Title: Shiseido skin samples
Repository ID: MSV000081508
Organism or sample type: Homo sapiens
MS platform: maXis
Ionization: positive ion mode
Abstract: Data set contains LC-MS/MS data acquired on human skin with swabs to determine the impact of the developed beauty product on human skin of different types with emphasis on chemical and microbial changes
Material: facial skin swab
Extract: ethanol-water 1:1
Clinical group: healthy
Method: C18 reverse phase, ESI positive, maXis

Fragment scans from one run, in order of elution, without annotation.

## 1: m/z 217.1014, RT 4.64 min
peak_mz & relative abundance \\
90.9724 & 0.772 \\
157.0771 & 1.000 \\
193.0395 & 0.950 \\
199.9428 & 0.802 \\
199.9883 & 0.762 \\
209.1126 & 0.990 \\

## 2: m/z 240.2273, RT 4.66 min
peak_mz & relative abundance \\
83.0823 & 0.956 \\
99.0787 & 1.000 \\
212.0337 & 0.859 \\
213.0393 & 0.750 \\

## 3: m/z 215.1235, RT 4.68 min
peak_mz & relative abundance \\
101.0594 & 0.170 \\
105.0538 & 1.000 \\
105.0749 & 0.141 \\
123.0694 & 0.221 \\
172.9694 & 0.198 \\
180.9471 & 0.173 \\
191.0299 & 0.141 \\
191.9659 & 0.120 \\
193.0019 & 0.088 \\
200.1673 & 0.157 \\
215.1218 & 0.350 \\

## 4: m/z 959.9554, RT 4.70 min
peak_mz & relative abundance \\
83.0218 & 0.070 \\
129.0508 & 0.050 \\
287.2000 & 0.057 \\
453.9409 & 0.050 \\
476.7747 & 0.047 \\
623.2885 & 0.046 \\
718.2607 & 0.077 \\
734.9489 & 0.080 \\
773.3887 & 0.078 \\
800.0006 & 0.096 \\
825.1747 & 0.065 \\
866.1627 & 0.049 \\
887.1933 & 0.057 \\
959.9663 & 1.000 \\

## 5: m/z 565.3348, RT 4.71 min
peak_mz & relative abundance \\
89.0592 & 0.073 \\
103.0741 & 0.108 \\
117.0889 & 0.108 \\
147.0989 & 0.278 \\
161.1179 & 0.082 \\
177.1118 & 0.073 \\
191.1255 & 0.074 \\
219.1416 & 0.074 \\
271.1589 & 0.070 \\
444.8186 & 0.071 \\
562.3423 & 0.084 \\
562.8566 & 0.198 \\
563.3727 & 0.281 \\
565.3326 & 1.000 \\

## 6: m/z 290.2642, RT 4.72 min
peak_mz & relative abundance \\
101.0623 & 0.431 \\
176.8894 & 0.431 \\
184.9527 & 0.606 \\
195.9119 & 0.368 \\
213.2132 & 0.484 \\
228.1031 & 0.363 \\
242.2461 & 1.000 \\
243.2637 & 0.507 \\
244.2532 & 0.332 \\
254.1737 & 0.399 \\
262.0683 & 0.273 \\
272.2580 & 0.709 \\
288.2175 & 0.484 \\
288.2912 & 0.911 \\

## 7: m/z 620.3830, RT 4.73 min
peak_mz & relative abundance \\
89.0590 & 0.530 \\
117.0909 & 1.000 \\
131.1053 & 0.313 \\
147.1001 & 0.726 \\
148.1035 & 0.313 \\
161.0620 & 0.413 \\
191.1188 & 0.349 \\
215.2532 & 0.320 \\
234.0431 & 0.416 \\
243.9417 & 0.363 \\
305.1700 & 0.317 \\
438.3523 & 0.327 \\
558.7740 & 0.342 \\
618.3768 & 0.359 \\

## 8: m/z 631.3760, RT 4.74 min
peak_mz & relative abundance \\
80.0562 & 0.070 \\
89.0602 & 0.111 \\
103.0754 & 0.170 \\
117.0917 & 0.085 \\
129.0899 & 0.062 \\
146.0953 & 0.076 \\
151.0955 & 0.074 \\
235.1551 & 0.081 \\
391.2356 & 0.064 \\
607.3771 & 0.073 \\
628.3644 & 0.098 \\
628.8914 & 0.196 \\
629.4005 & 0.198 \\
631.3758 & 1.000 \\

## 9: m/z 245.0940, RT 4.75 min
peak_mz & relative abundance \\
167.1414 & 0.341 \\
206.9198 & 0.594 \\
211.9849 & 0.247 \\
223.0791 & 0.582 \\
234.1289 & 1.000 \\
234.7693 & 0.706 \\

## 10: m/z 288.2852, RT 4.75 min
peak_mz & relative abundance \\
106.0892 & 0.089 \\
121.0994 & 0.044 \\
160.1204 & 0.111 \\
212.9187 & 0.112 \\
220.9293 & 0.081 \\
231.9311 & 0.156 \\
242.1548 & 0.132 \\
244.1224 & 0.094 \\
248.1021 & 0.122 \\
264.9129 & 0.086 \\
270.9243 & 0.101 \\
272.1260 & 0.096 \\
284.9311 & 0.067 \\
288.2892 & 1.000 \\

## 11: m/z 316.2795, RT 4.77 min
peak_mz & relative abundance \\
202.9043 & 0.227 \\
212.9147 & 0.224 \\
214.2131 & 0.163 \\
248.2394 & 0.168 \\
251.1805 & 0.163 \\
260.2286 & 0.145 \\
260.9122 & 0.447 \\
262.2574 & 0.224 \\
264.8989 & 0.215 \\
269.1314 & 0.220 \\
275.1509 & 0.181 \\
280.2646 & 1.000 \\
280.9098 & 0.163 \\
298.2731 & 0.150 \\

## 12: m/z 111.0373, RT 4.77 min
peak_mz & relative abundance \\
81.5219 & 0.239 \\
90.5271 & 1.000 \\
99.0122 & 0.189 \\
99.5269 & 0.055 \\

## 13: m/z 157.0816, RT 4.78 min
peak_mz & relative abundance \\
120.9796 & 0.122 \\
133.9802 & 0.095 \\
139.0581 & 0.085 \\
151.9812 & 0.121 \\
157.0844 & 1.000 \\

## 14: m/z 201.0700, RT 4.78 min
peak_mz & relative abundance \\
181.0052 & 0.235 \\
201.0740 & 1.000 \\

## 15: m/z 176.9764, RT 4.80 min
peak_mz & relative abundance \\
105.0324 & 0.376 \\
140.9604 & 1.000 \\
158.9944 & 0.887 \\
159.9713 & 0.695 \\

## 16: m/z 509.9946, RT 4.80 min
peak_mz & relative abundance \\
103.0753 & 0.221 \\
127.0390 & 0.283 \\
149.1104 & 0.184 \\
285.8890 & 0.247 \\
303.3633 & 0.209 \\
349.8708 & 0.186 \\
380.3226 & 0.215 \\
388.2040 & 0.192 \\
412.9435 & 0.219 \\
433.9389 & 0.188 \\
498.4934 & 0.509 \\
498.9988 & 0.221 \\
499.4902 & 0.255 \\
507.5043 & 1.000 \\

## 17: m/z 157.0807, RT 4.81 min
peak_mz & relative abundance \\
97.1004 & 0.042 \\
111.1137 & 0.086 \\
133.9784 & 0.117 \\
142.9775 & 0.090 \\
157.0821 & 1.000 \\

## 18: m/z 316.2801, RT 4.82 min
peak_mz & relative abundance \\
197.1892 & 0.074 \\
250.2514 & 0.148 \\
262.2516 & 0.045 \\
278.2458 & 0.044 \\
280.2618 & 1.000 \\
281.2642 & 0.192 \\
298.2725 & 0.242 \\
299.2745 & 0.047 \\
316.2816 & 0.218 \\

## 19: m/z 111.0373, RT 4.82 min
peak_mz & relative abundance \\
74.9358 & 0.572 \\
82.0211 & 0.471 \\
88.0217 & 1.000 \\
93.0453 & 0.091 \\
97.0363 & 0.649 \\
105.8755 & 0.087 \\

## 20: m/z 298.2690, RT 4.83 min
peak_mz & relative abundance \\
82.0732 & 0.149 \\
139.0566 & 0.149 \\
144.0541 & 0.116 \\
220.1958 & 0.107 \\
250.2540 & 0.146 \\
254.1603 & 0.096 \\
260.2376 & 0.099 \\
278.2444 & 0.125 \\
280.2621 & 1.000 \\
280.3169 & 0.098 \\
280.9039 & 0.104 \\
281.2392 & 0.098 \\
283.0911 & 0.116 \\
298.2699 & 0.138 \\

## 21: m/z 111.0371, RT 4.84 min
peak_mz & relative abundance \\
78.1204 & 0.062 \\
79.0176 & 0.331 \\
81.5311 & 0.039 \\
88.5206 & 0.341 \\
98.5130 & 0.406 \\
99.5112 & 0.461 \\
99.5301 & 1.000 \\
101.5436 & 0.084 \\

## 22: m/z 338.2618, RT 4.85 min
peak_mz & relative abundance \\
100.0899 & 0.026 \\
103.0753 & 0.087 \\
145.0510 & 0.108 \\
156.0998 & 0.077 \\
161.1131 & 0.077 \\
232.9297 & 0.060 \\
237.1929 & 0.071 \\
284.8727 & 0.102 \\
294.9412 & 0.068 \\
308.9091 & 0.041 \\
315.8907 & 0.050 \\
318.9320 & 0.053 \\
338.2634 & 1.000 \\

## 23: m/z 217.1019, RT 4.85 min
peak_mz & relative abundance \\
129.0904 & 0.119 \\
157.0814 & 0.056 \\
174.9688 & 0.030 \\
197.0091 & 0.065 \\
198.9577 & 0.086 \\
199.9967 & 0.111 \\
215.0242 & 0.080 \\
217.1049 & 1.000 \\

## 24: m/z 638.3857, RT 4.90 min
peak_mz & relative abundance \\
103.0752 & 0.110 \\
133.0869 & 0.086 \\
133.1219 & 0.045 \\
136.0809 & 0.043 \\
161.1161 & 0.073 \\
177.1142 & 0.053 \\
191.1243 & 0.046 \\
221.1363 & 0.137 \\
341.2102 & 0.055 \\
426.3375 & 0.043 \\
459.2742 & 0.062 \\
635.9004 & 0.119 \\
636.4086 & 0.112 \\
638.3836 & 1.000 \\

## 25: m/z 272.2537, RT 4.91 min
peak_mz & relative abundance \\
110.0686 & 0.117 \\
184.0100 & 0.122 \\
221.1791 & 0.062 \\
232.1478 & 0.110 \\
234.9203 & 0.069 \\
237.1150 & 0.080 \\
253.9255 & 0.081 \\
254.0437 & 0.121 \\
254.2468 & 1.000 \\
255.2495 & 0.099 \\
255.9650 & 0.069 \\
256.2535 & 0.117 \\
263.0604 & 0.067 \\
272.2573 & 0.311 \\

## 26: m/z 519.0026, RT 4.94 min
peak_mz & relative abundance \\
133.0841 & 0.433 \\
147.1034 & 0.372 \\
177.1145 & 0.451 \\
235.1519 & 0.297 \\
247.0768 & 0.331 \\
284.1834 & 0.400 \\
404.4888 & 0.321 \\
423.7678 & 0.315 \\
453.9585 & 0.431 \\
470.8307 & 0.295 \\
498.5813 & 0.287 \\
507.5002 & 1.000 \\
507.9839 & 0.582 \\
516.5040 & 0.372 \\

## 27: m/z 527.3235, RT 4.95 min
peak_mz & relative abundance \\
103.0786 & 0.402 \\
117.0918 & 1.000 \\
150.9713 & 0.490 \\
177.1120 & 0.736 \\
189.1522 & 0.410 \\
209.1353 & 0.494 \\
270.1423 & 0.402 \\
301.9000 & 0.464 \\
365.7946 & 0.573 \\
393.8102 & 0.490 \\
395.4836 & 0.665 \\
498.5022 & 0.418 \\
507.6595 & 0.498 \\
524.3699 & 0.624 \\

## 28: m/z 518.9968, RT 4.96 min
peak_mz & relative abundance \\
88.0796 & 0.234 \\
131.1069 & 0.217 \\
175.1283 & 0.223 \\
177.1122 & 0.200 \\
304.9429 & 0.219 \\
394.7875 & 0.221 \\
434.2588 & 0.221 \\
437.8660 & 0.307 \\
441.8148 & 0.268 \\
489.4869 & 0.219 \\
490.3056 & 0.294 \\
498.4910 & 0.318 \\
499.0198 & 0.206 \\
507.5026 & 1.000 \\

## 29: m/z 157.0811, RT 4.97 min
peak_mz & relative abundance \\
115.9756 & 0.176 \\
133.9808 & 0.207 \\
138.0773 & 0.111 \\
155.1046 & 0.114 \\
157.0839 & 1.000 \\

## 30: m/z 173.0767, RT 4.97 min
peak_mz & relative abundance \\
130.0404 & 0.121 \\
135.9400 & 0.138 \\
149.9386 & 0.196 \\
156.9675 & 0.148 \\
167.9490 & 0.108 \\
173.0776 & 1.000 \\

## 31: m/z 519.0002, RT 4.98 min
peak_mz & relative abundance \\
169.0956 & 0.377 \\
195.9081 & 0.369 \\
317.9488 & 0.291 \\
327.1983 & 0.329 \\
368.7357 & 0.375 \\
400.3989 & 0.288 \\
412.1124 & 0.265 \\
433.1310 & 0.294 \\
438.9150 & 0.277 \\
473.9464 & 0.251 \\
498.4870 & 1.000 \\
498.5468 & 0.311 \\
507.5066 & 0.671 \\
516.9907 & 0.429 \\

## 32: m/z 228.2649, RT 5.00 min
peak_mz & relative abundance \\
139.1073 & 0.009 \\
161.0501 & 0.005 \\
181.1528 & 0.006 \\
212.2315 & 0.007 \\
228.2670 & 1.000 \\

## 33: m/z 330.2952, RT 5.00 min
peak_mz & relative abundance \\
93.0668 & 0.070 \\
168.2138 & 0.072 \\
211.2034 & 0.066 \\
241.9346 & 0.085 \\
271.9879 & 0.104 \\
292.2556 & 0.102 \\
293.1798 & 0.083 \\
293.2625 & 0.071 \\
294.2805 & 1.000 \\
295.2862 & 0.312 \\
312.2860 & 0.388 \\
312.9397 & 0.085 \\
314.2065 & 0.066 \\
330.2963 & 0.299 \\

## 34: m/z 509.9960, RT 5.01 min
peak_mz & relative abundance \\
95.0157 & 0.146 \\
103.0739 & 0.687 \\
104.0792 & 0.161 \\
109.0726 & 0.155 \\
133.0856 & 0.380 \\
147.0997 & 0.396 \\
177.1147 & 0.243 \\
305.1273 & 0.165 \\
323.7187 & 0.175 \\
336.8635 & 0.145 \\
498.4954 & 0.499 \\
507.4970 & 1.000 \\
508.0040 & 0.225 \\
508.4954 & 0.162 \\

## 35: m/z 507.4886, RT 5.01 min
peak_mz & relative abundance \\
89.0583 & 0.735 \\
101.0621 & 0.377 \\
117.0887 & 0.428 \\
147.0984 & 0.638 \\
253.1614 & 0.504 \\
275.1748 & 0.453 \\
326.9242 & 0.380 \\
343.7972 & 0.340 \\
345.2317 & 0.374 \\
363.3878 & 0.353 \\
498.4930 & 1.000 \\
498.9845 & 0.365 \\
505.3302 & 0.423 \\
507.4954 & 0.827 \\

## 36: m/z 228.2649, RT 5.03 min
peak_mz & relative abundance \\
134.0144 & 0.008 \\
158.9668 & 0.007 \\
167.0388 & 0.009 \\
168.9297 & 0.013 \\
173.9265 & 0.007 \\
183.0174 & 0.011 \\
206.0306 & 0.007 \\
209.9498 & 0.009 \\
210.9653 & 0.014 \\
228.2677 & 1.000 \\

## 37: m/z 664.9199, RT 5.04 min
peak_mz & relative abundance \\
103.0739 & 0.963 \\
133.0852 & 0.439 \\
147.0993 & 0.681 \\
161.1163 & 0.171 \\
177.1094 & 0.402 \\
235.1473 & 0.197 \\
345.1843 & 0.137 \\
403.2245 & 0.168 \\
492.2683 & 0.133 \\
510.7462 & 0.127 \\
615.2927 & 0.141 \\
662.4376 & 0.176 \\
662.9635 & 0.162 \\
664.9236 & 1.000 \\

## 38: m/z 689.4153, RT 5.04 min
peak_mz & relative abundance \\
103.0747 & 0.095 \\
117.0891 & 0.031 \\
133.0823 & 0.038 \\
147.1024 & 0.038 \\
151.0818 & 0.026 \\
161.1146 & 0.024 \\
190.1051 & 0.026 \\
221.1395 & 0.032 \\
303.1805 & 0.044 \\
611.3544 & 0.024 \\
686.3984 & 0.033 \\
686.9391 & 0.124 \\
687.4404 & 0.099 \\
689.4175 & 1.000 \\

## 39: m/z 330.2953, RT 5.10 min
peak_mz & relative abundance \\
177.1165 & 0.077 \\
203.1093 & 0.072 \\
212.2311 & 0.070 \\
215.8924 & 0.077 \\
228.2289 & 0.106 \\
264.2659 & 0.161 \\
276.2708 & 0.135 \\
283.1479 & 0.079 \\
294.2814 & 1.000 \\
294.3547 & 0.074 \\
295.2805 & 0.401 \\
297.9890 & 0.071 \\
312.2891 & 0.174 \\
330.2958 & 0.334 \\

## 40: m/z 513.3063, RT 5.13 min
peak_mz & relative abundance \\
103.0745 & 0.812 \\
147.1046 & 0.606 \\
265.1600 & 0.923 \\
310.9106 & 0.665 \\
362.9389 & 0.682 \\
373.2341 & 0.529 \\
395.8761 & 0.630 \\
455.3079 & 0.565 \\
456.8304 & 0.582 \\
457.8192 & 0.547 \\
479.8052 & 0.582 \\
480.4824 & 0.600 \\
510.8333 & 1.000 \\
511.3431 & 0.700 \\

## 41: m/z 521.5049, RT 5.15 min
peak_mz & relative abundance \\
155.0989 & 0.205 \\
161.1186 & 0.224 \\
250.9094 & 0.307 \\
259.9243 & 0.207 \\
272.1727 & 0.182 \\
318.9265 & 0.207 \\
436.3221 & 0.204 \\
498.5790 & 0.185 \\
507.4956 & 1.000 \\
508.0184 & 0.216 \\
509.5146 & 0.198 \\
513.3412 & 0.189 \\
516.5087 & 0.625 \\
518.7896 & 0.244 \\

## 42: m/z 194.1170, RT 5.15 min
peak_mz & relative abundance \\
95.0472 & 0.365 \\
135.0399 & 0.223 \\
140.9598 & 0.449 \\
149.0633 & 0.237 \\
156.9664 & 0.438 \\
158.9678 & 0.179 \\
159.9691 & 0.427 \\
167.0701 & 0.559 \\
174.9745 & 1.000 \\
175.0563 & 0.040 \\
176.9790 & 0.898 \\

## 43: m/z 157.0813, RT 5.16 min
peak_mz & relative abundance \\
90.9764 & 0.151 \\
102.9719 & 0.169 \\
133.9766 & 0.332 \\
142.9825 & 0.188 \\
157.0827 & 1.000 \\

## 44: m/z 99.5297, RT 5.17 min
peak_mz & relative abundance \\
79.0160 & 0.253 \\
88.0231 & 0.907 \\
88.0500 & 0.097 \\
97.0284 & 1.000 \\

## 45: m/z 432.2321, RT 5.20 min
peak_mz & relative abundance \\
107.0852 & 0.062 \\
119.0847 & 1.000 \\
120.0821 & 0.161 \\
135.0779 & 0.227 \\
147.0657 & 0.101 \\
181.1069 & 0.061 \\
238.8714 & 0.078 \\
281.1411 & 0.142 \\
295.1166 & 0.108 \\
324.8811 & 0.081 \\
337.8840 & 0.078 \\
367.1444 & 0.138 \\
415.2111 & 0.564 \\
416.2104 & 0.206 \\

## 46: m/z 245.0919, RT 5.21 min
peak_mz & relative abundance \\
124.0847 & 0.703 \\
135.0796 & 1.000 \\
177.0904 & 0.554 \\
191.0220 & 0.500 \\
205.0016 & 0.392 \\
222.1115 & 0.567 \\
223.1450 & 0.831 \\
226.2132 & 0.520 \\
228.9386 & 0.439 \\
234.0247 & 0.074 \\

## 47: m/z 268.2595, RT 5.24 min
peak_mz & relative abundance \\
123.1108 & 0.039 \\
137.0014 & 0.051 \\
211.1938 & 0.028 \\
214.1415 & 0.128 \\
225.0818 & 0.035 \\
268.2625 & 1.000 \\

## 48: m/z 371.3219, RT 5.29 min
peak_mz & relative abundance \\
150.0916 & 0.034 \\
194.2067 & 0.045 \\
266.2422 & 0.041 \\
268.2609 & 1.000 \\
268.3050 & 0.044 \\
269.2628 & 0.221 \\
308.8484 & 0.042 \\
310.7273 & 0.048 \\
343.1762 & 0.033 \\
353.3710 & 0.061 \\
366.9583 & 0.056 \\
369.3074 & 0.038 \\
371.3190 & 0.212 \\

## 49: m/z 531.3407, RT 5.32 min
peak_mz & relative abundance \\
103.0748 & 0.385 \\
117.0889 & 0.855 \\
131.1066 & 0.261 \\
133.0856 & 0.454 \\
147.0994 & 1.000 \\
177.1111 & 0.295 \\
191.1264 & 0.839 \\
231.1318 & 0.362 \\
265.1745 & 0.303 \\
267.8446 & 0.274 \\
391.1926 & 0.259 \\
492.2992 & 0.317 \\
507.5011 & 0.567 \\
520.0108 & 0.364 \\

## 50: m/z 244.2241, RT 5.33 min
peak_mz & relative abundance \\
183.1942 & 0.333 \\
221.0764 & 0.543 \\
225.0279 & 0.333 \\
226.2104 & 0.481 \\
227.1961 & 1.000 \\
227.2304 & 0.352 \\

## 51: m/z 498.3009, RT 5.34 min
peak_mz & relative abundance \\
117.0899 & 0.471 \\
145.1252 & 0.300 \\
147.1009 & 0.352 \\
173.1400 & 0.355 \\
182.0793 & 0.290 \\
199.0900 & 0.297 \\
223.1434 & 0.426 \\
231.1366 & 0.323 \\
239.0865 & 0.300 \\
383.0610 & 0.316 \\
389.8393 & 0.348 \\
495.3176 & 0.313 \\
495.8092 & 1.000 \\
496.3086 & 0.481 \\

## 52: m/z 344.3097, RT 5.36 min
peak_mz & relative abundance \\
97.1013 & 0.061 \\
123.0686 & 0.066 \\
164.0797 & 0.059 \\
225.2202 & 0.183 \\
240.2354 & 0.058 \\
278.2842 & 0.111 \\
279.2840 & 0.104 \\
291.2657 & 0.061 \\
306.2699 & 0.088 \\
308.2926 & 1.000 \\
309.2985 & 0.175 \\
326.3051 & 0.263 \\
327.2437 & 0.066 \\
327.3024 & 0.082 \\

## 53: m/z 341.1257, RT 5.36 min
peak_mz & relative abundance \\
136.9213 & 0.345 \\
154.9321 & 0.167 \\
172.9384 & 0.474 \\
190.9519 & 0.402 \\
196.9828 & 0.131 \\
208.9603 & 0.143 \\
247.0921 & 0.154 \\
305.1081 & 0.170 \\
308.2932 & 0.150 \\
314.1767 & 0.146 \\
323.1302 & 0.293 \\
326.6670 & 0.154 \\
339.2911 & 0.225 \\
341.1271 & 1.000 \\

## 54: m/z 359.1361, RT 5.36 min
peak_mz & relative abundance \\
136.9200 & 0.116 \\
154.9351 & 0.085 \\
172.9507 & 0.045 \\
190.9521 & 0.386 \\
193.2288 & 0.059 \\
208.9605 & 0.072 \\
259.1493 & 0.044 \\
305.1041 & 0.099 \\
330.0751 & 0.062 \\
330.9077 & 0.044 \\
341.1321 & 0.739 \\
342.1312 & 0.162 \\
343.1245 & 0.088 \\
359.1387 & 1.000 \\

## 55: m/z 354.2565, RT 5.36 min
peak_mz & relative abundance \\
133.0873 & 0.637 \\
136.0074 & 0.909 \\
138.1392 & 0.579 \\
181.0832 & 0.901 \\
210.8885 & 0.537 \\
228.9247 & 0.661 \\
244.2872 & 0.546 \\
246.9095 & 0.389 \\
290.8451 & 0.579 \\
292.8424 & 1.000 \\
296.8629 & 0.860 \\
308.8547 & 0.546 \\
319.2244 & 0.446 \\
344.8853 & 0.422 \\

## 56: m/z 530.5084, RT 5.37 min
peak_mz & relative abundance \\
103.0755 & 0.557 \\
117.0905 & 1.000 \\
127.0769 & 0.287 \\
133.0842 & 0.301 \\
147.1002 & 0.785 \\
161.1132 & 0.224 \\
165.1177 & 0.234 \\
177.1096 & 0.561 \\
203.0562 & 0.352 \\
235.1523 & 0.293 \\
341.2001 & 0.293 \\
381.0008 & 0.251 \\
398.8677 & 0.239 \\
426.1816 & 0.241 \\

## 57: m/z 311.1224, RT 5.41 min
peak_mz & relative abundance \\
142.9359 & 0.170 \\
142.9535 & 0.099 \\
227.0723 & 0.078 \\
285.1438 & 0.038 \\
296.2187 & 0.061 \\
311.1267 & 1.000 \\

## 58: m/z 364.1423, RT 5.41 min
peak_mz & relative abundance \\
136.9210 & 0.301 \\
154.9310 & 0.273 \\
172.9492 & 0.213 \\
190.9564 & 0.271 \\
192.8786 & 0.377 \\
194.9467 & 0.250 \\
196.9697 & 0.284 \\
210.8932 & 0.264 \\
264.9158 & 0.337 \\
272.8254 & 0.177 \\
341.1318 & 1.000 \\
344.8835 & 0.271 \\
359.1409 & 0.616 \\
364.1455 & 0.302 \\

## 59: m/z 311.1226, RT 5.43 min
peak_mz & relative abundance \\
98.9804 & 0.086 \\
142.0700 & 0.038 \\
142.9373 & 0.353 \\
183.0680 & 0.053 \\
219.1320 & 0.080 \\
221.1156 & 0.054 \\
309.1953 & 0.044 \\
311.1263 & 1.000 \\

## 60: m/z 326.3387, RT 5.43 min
peak_mz & relative abundance \\
113.0947 & 0.008 \\
217.2058 & 0.063 \\
270.9189 & 0.028 \\
308.0307 & 0.046 \\
310.2331 & 0.024 \\
322.1281 & 0.029 \\
326.3412 & 1.000 \\

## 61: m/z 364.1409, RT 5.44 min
peak_mz & relative abundance \\
99.0040 & 0.132 \\
136.9203 & 0.217 \\
194.9026 & 0.158 \\
196.9696 & 0.164 \\
212.9574 & 0.262 \\
305.1076 & 0.138 \\
323.1299 & 0.259 \\
341.1308 & 1.000 \\
342.1382 & 0.238 \\
344.8843 & 0.185 \\
345.1246 & 0.188 \\
353.1894 & 0.193 \\
359.1411 & 0.609 \\
360.1362 & 0.211 \\

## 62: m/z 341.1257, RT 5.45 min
peak_mz & relative abundance \\
172.9414 & 0.066 \\
174.9752 & 0.036 \\
190.9544 & 0.159 \\
208.9605 & 0.072 \\
228.8953 & 0.041 \\
245.1734 & 0.039 \\
261.1692 & 0.068 \\
289.1354 & 0.037 \\
305.0985 & 0.094 \\
306.2335 & 0.041 \\
316.1887 & 0.045 \\
325.1187 & 0.042 \\
337.9010 & 0.040 \\
341.1279 & 1.000 \\

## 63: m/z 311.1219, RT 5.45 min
peak_mz & relative abundance \\
99.0139 & 0.096 \\
129.0506 & 0.074 \\
142.9386 & 0.249 \\
145.0987 & 0.064 \\
169.0614 & 0.203 \\
199.0779 & 0.059 \\
247.8660 & 0.047 \\
261.1262 & 0.060 \\
268.2921 & 0.045 \\
309.1324 & 0.070 \\
309.1976 & 0.083 \\
311.1239 & 1.000 \\

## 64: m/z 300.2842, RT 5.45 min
peak_mz & relative abundance \\
101.0569 & 0.031 \\
105.0743 & 0.052 \\
112.9843 & 0.040 \\
123.1182 & 0.037 \\
133.0835 & 0.037 \\
214.8754 & 0.048 \\
252.2672 & 0.040 \\
262.2487 & 0.041 \\
264.2693 & 0.037 \\
264.8984 & 0.037 \\
265.2573 & 0.032 \\
282.2798 & 1.000 \\
283.2818 & 0.359 \\
284.2825 & 0.034 \\

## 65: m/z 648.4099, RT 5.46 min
peak_mz & relative abundance \\
89.0583 & 0.716 \\
103.0768 & 0.930 \\
117.0882 & 0.990 \\
141.0851 & 0.445 \\
147.1038 & 1.000 \\
161.1177 & 0.702 \\
177.1130 & 0.445 \\
180.1091 & 0.519 \\
191.1246 & 0.672 \\
216.1366 & 0.381 \\
303.8726 & 0.405 \\
371.0499 & 0.385 \\
645.3771 & 0.398 \\
645.8651 & 0.461 \\

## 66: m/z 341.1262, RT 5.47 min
peak_mz & relative abundance \\
127.1443 & 0.170 \\
140.0123 & 0.198 \\
157.0763 & 0.216 \\
172.9381 & 0.210 \\
190.9533 & 0.162 \\
223.8844 & 0.265 \\
225.9793 & 0.218 \\
261.1676 & 0.172 \\
261.9135 & 0.226 \\
306.1104 & 0.229 \\
329.8399 & 0.166 \\
335.1492 & 0.257 \\
339.2922 & 0.204 \\
341.1254 & 1.000 \\

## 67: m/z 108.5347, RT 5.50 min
peak_mz & relative abundance \\
88.0217 & 0.279 \\
89.5050 & 0.265 \\
90.5237 & 0.544 \\
90.9482 & 0.148 \\
96.8817 & 0.052 \\
98.5111 & 1.000 \\
99.5328 & 0.508 \\

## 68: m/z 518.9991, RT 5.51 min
peak_mz & relative abundance \\
89.0614 & 0.700 \\
103.0753 & 0.396 \\
117.0889 & 0.360 \\
161.1162 & 0.306 \\
166.0892 & 0.312 \\
265.9509 & 0.342 \\
279.1039 & 0.393 \\
307.1277 & 0.318 \\
327.8798 & 0.330 \\
451.4887 & 0.303 \\
507.5000 & 1.000 \\
507.9938 & 0.669 \\
516.4916 & 0.729 \\
517.3080 & 0.333 \\

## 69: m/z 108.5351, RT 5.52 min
peak_mz & relative abundance \\
96.0070 & 0.210 \\
98.5105 & 1.000 \\
99.5273 & 0.653 \\
100.0308 & 0.405 \\
101.0545 & 0.082 \\

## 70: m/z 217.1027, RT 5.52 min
peak_mz & relative abundance \\
190.1209 & 0.094 \\
197.0814 & 0.102 \\
212.9166 & 0.084 \\
217.1036 & 1.000 \\

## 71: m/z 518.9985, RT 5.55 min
peak_mz & relative abundance \\
117.0932 & 0.255 \\
133.0822 & 0.431 \\
147.1022 & 0.329 \\
175.1324 & 0.248 \\
177.1139 & 0.762 \\
206.1480 & 0.238 \\
216.1373 & 0.248 \\
242.1579 & 0.507 \\
343.2038 & 0.290 \\
377.2227 & 0.232 \\
402.8416 & 0.244 \\
498.4925 & 1.000 \\
503.3846 & 0.346 \\
507.5041 & 0.603 \\

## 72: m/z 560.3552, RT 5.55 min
peak_mz & relative abundance \\
89.0573 & 0.734 \\
103.0758 & 0.914 \\
117.0905 & 1.000 \\
131.0711 & 0.382 \\
133.0855 & 0.974 \\
161.1140 & 0.532 \\
174.1541 & 0.431 \\
235.1629 & 0.363 \\
249.1687 & 0.419 \\
433.8286 & 0.513 \\
486.9492 & 0.540 \\
515.8625 & 0.356 \\
551.2599 & 0.393 \\
558.3126 & 0.933 \\

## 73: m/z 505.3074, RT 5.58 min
peak_mz & relative abundance \\
87.0810 & 0.264 \\
103.0745 & 0.572 \\
117.0920 & 0.543 \\
177.1059 & 0.233 \\
225.9041 & 0.226 \\
290.9016 & 0.235 \\
318.2034 & 0.279 \\
343.2086 & 0.338 \\
431.8983 & 0.237 \\
436.2607 & 0.268 \\
449.2593 & 0.304 \\
450.2606 & 0.275 \\
503.3044 & 0.308 \\
505.3098 & 1.000 \\

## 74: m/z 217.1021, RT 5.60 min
peak_mz & relative abundance \\
97.9954 & 0.103 \\
105.0324 & 0.072 \\
157.0514 & 0.086 \\
175.0953 & 0.119 \\
217.1033 & 1.000 \\

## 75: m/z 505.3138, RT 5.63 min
peak_mz & relative abundance \\
89.0552 & 0.092 \\
102.0645 & 0.100 \\
103.0693 & 0.104 \\
117.0838 & 0.142 \\
197.2457 & 0.098 \\
207.0550 & 0.102 \\
273.1666 & 0.114 \\
338.8941 & 0.126 \\
390.8670 & 0.103 \\
433.5031 & 0.090 \\
472.1976 & 0.102 \\
498.4900 & 0.125 \\
503.3221 & 1.000 \\
505.3181 & 0.293 \\

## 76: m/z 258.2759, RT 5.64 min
peak_mz & relative abundance \\
123.1143 & 0.030 \\
197.9924 & 0.045 \\
214.9597 & 0.038 \\
230.9338 & 0.045 \\
240.2697 & 0.062 \\
256.2953 & 0.056 \\
258.2779 & 1.000 \\

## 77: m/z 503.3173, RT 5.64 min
peak_mz & relative abundance \\
87.0449 & 0.174 \\
117.0897 & 0.391 \\
131.1058 & 0.284 \\
188.0584 & 0.145 \\
198.7768 & 0.162 \\
251.1750 & 0.154 \\
296.9905 & 0.159 \\
328.8891 & 0.149 \\
365.1566 & 0.149 \\
399.3564 & 0.149 \\
407.9984 & 0.159 \\
453.3451 & 0.152 \\
498.4945 & 0.150 \\
503.3235 & 1.000 \\

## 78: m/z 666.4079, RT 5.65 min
peak_mz & relative abundance \\
103.0758 & 0.243 \\
104.0793 & 0.102 \\
117.0900 & 0.130 \\
133.0819 & 0.086 \\
134.0843 & 0.084 \\
161.1181 & 0.143 \\
235.1468 & 0.084 \\
450.3456 & 0.092 \\
586.7227 & 0.083 \\
616.8578 & 0.101 \\
656.8947 & 0.091 \\
663.9456 & 0.143 \\
664.4368 & 0.226 \\
666.4135 & 1.000 \\

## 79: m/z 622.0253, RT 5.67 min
peak_mz & relative abundance \\
103.0763 & 0.675 \\
117.0915 & 0.268 \\
143.1041 & 0.199 \\
202.1663 & 0.183 \\
206.7754 & 0.256 \\
303.8296 & 0.219 \\
311.1976 & 0.203 \\
320.8830 & 0.235 \\
389.2417 & 0.213 \\
400.8630 & 0.268 \\
408.8849 & 0.262 \\
512.7603 & 0.209 \\
620.4117 & 0.286 \\
622.0324 & 1.000 \\

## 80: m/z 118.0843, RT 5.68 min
peak_mz & relative abundance \\
88.4928 & 0.204 \\
115.5060 & 0.233 \\
118.0856 & 1.000 \\

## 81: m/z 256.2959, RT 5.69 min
peak_mz & relative abundance \\
85.1019 & 0.026 \\
95.0852 & 0.027 \\
192.8269 & 0.016 \\
193.8539 & 0.019 \\
200.9234 & 0.024 \\
203.1708 & 0.021 \\
236.9349 & 0.013 \\
237.9196 & 0.037 \\
239.1486 & 0.035 \\
240.1674 & 0.024 \\
256.2989 & 1.000 \\

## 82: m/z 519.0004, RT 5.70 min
peak_mz & relative abundance \\
221.1166 & 0.134 \\
377.8990 & 0.131 \\
421.1769 & 0.125 \\
428.2567 & 0.131 \\
446.9154 & 0.153 \\
452.8030 & 0.122 \\
460.5164 & 0.127 \\
498.4922 & 0.283 \\
503.3362 & 0.142 \\
507.4968 & 1.000 \\
508.4429 & 0.128 \\
508.8149 & 0.134 \\
516.3100 & 0.149 \\
516.3240 & 0.157 \\

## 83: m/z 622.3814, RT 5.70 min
peak_mz & relative abundance \\
81.0655 & 0.077 \\
89.0564 & 0.095 \\
104.0804 & 0.075 \\
117.0910 & 0.237 \\
147.1037 & 0.080 \\
175.1333 & 0.107 \\
191.1273 & 0.115 \\
275.8553 & 0.076 \\
542.2947 & 0.076 \\
543.6477 & 0.112 \\
596.2968 & 0.099 \\
619.3912 & 0.085 \\
620.4186 & 0.159 \\
622.3903 & 1.000 \\

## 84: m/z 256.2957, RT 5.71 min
peak_mz & relative abundance \\
97.0633 & 0.029 \\
99.1210 & 0.060 \\
117.0915 & 0.045 \\
200.9252 & 0.013 \\
219.1876 & 0.036 \\
239.1462 & 0.062 \\
256.2995 & 1.000 \\

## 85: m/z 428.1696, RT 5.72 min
peak_mz & relative abundance \\
147.0422 & 0.151 \\
343.8290 & 0.166 \\
369.1370 & 0.356 \\
372.6764 & 0.207 \\
387.1457 & 0.158 \\
388.1642 & 0.235 \\
391.1761 & 0.160 \\
405.1600 & 0.860 \\
406.1657 & 0.154 \\
407.1479 & 0.163 \\
409.1573 & 0.265 \\
410.1615 & 0.191 \\
423.1769 & 1.000 \\
424.1750 & 0.359 \\

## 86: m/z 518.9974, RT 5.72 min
peak_mz & relative abundance \\
89.0590 & 0.199 \\
103.0904 & 0.332 \\
147.1008 & 0.213 \\
161.1263 & 0.220 \\
189.1511 & 0.215 \\
218.1026 & 0.346 \\
289.1812 & 0.199 \\
354.8360 & 0.248 \\
379.0352 & 0.217 \\
451.8361 & 0.248 \\
477.4793 & 0.241 \\
498.4887 & 0.332 \\
507.4950 & 1.000 \\
518.9963 & 0.336 \\

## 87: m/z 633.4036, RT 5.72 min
peak_mz & relative abundance \\
103.0749 & 1.000 \\
145.1165 & 0.385 \\
177.1138 & 0.363 \\
205.1435 & 0.378 \\
216.1311 & 0.426 \\
273.1732 & 0.367 \\
298.1747 & 0.359 \\
307.2216 & 0.341 \\
335.8292 & 0.415 \\
350.6888 & 0.330 \\
450.2751 & 0.367 \\
477.9662 & 0.422 \\
574.2892 & 0.433 \\
614.8915 & 0.374 \\

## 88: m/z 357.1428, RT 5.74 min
peak_mz & relative abundance \\
190.9528 & 0.072 \\
234.9413 & 0.074 \\
271.9224 & 0.099 \\
288.9200 & 0.058 \\
295.2620 & 0.068 \\
312.0110 & 0.087 \\
313.1759 & 0.083 \\
320.3884 & 0.105 \\
332.1888 & 0.087 \\
333.1868 & 0.084 \\
349.0235 & 0.059 \\
355.1443 & 0.375 \\
355.3853 & 0.058 \\
357.1480 & 1.000 \\

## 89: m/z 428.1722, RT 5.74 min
peak_mz & relative abundance \\
295.0187 & 0.161 \\
337.0998 & 0.214 \\
343.1660 & 0.189 \\
375.8189 & 0.151 \\
379.0948 & 0.163 \\
387.1520 & 0.238 \\
388.1512 & 0.234 \\
396.1853 & 0.179 \\
405.1649 & 0.503 \\
423.1725 & 1.000 \\
425.1682 & 0.245 \\
425.1928 & 0.197 \\
426.1420 & 0.185 \\
428.1773 & 0.758 \\

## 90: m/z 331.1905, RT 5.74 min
peak_mz & relative abundance \\
91.0554 & 0.101 \\
113.1347 & 0.083 \\
132.0228 & 0.074 \\
133.9693 & 0.087 \\
212.9206 & 0.106 \\
253.2132 & 0.422 \\
268.8790 & 0.098 \\
269.1343 & 0.086 \\
305.1606 & 0.064 \\
310.2066 & 0.106 \\
313.1840 & 0.316 \\
314.1971 & 0.128 \\
329.1919 & 0.066 \\
331.1920 & 1.000 \\

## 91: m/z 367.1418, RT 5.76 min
peak_mz & relative abundance \\
200.9580 & 0.107 \\
225.1487 & 0.194 \\
241.1463 & 0.130 \\
243.1586 & 0.296 \\
261.1697 & 0.267 \\
269.1815 & 0.170 \\
279.1824 & 0.161 \\
287.1864 & 1.000 \\
305.1951 & 0.448 \\
306.2029 & 0.136 \\
323.2072 & 0.344 \\
349.1366 & 0.169 \\
349.1696 & 0.152 \\
367.1466 & 0.854 \\
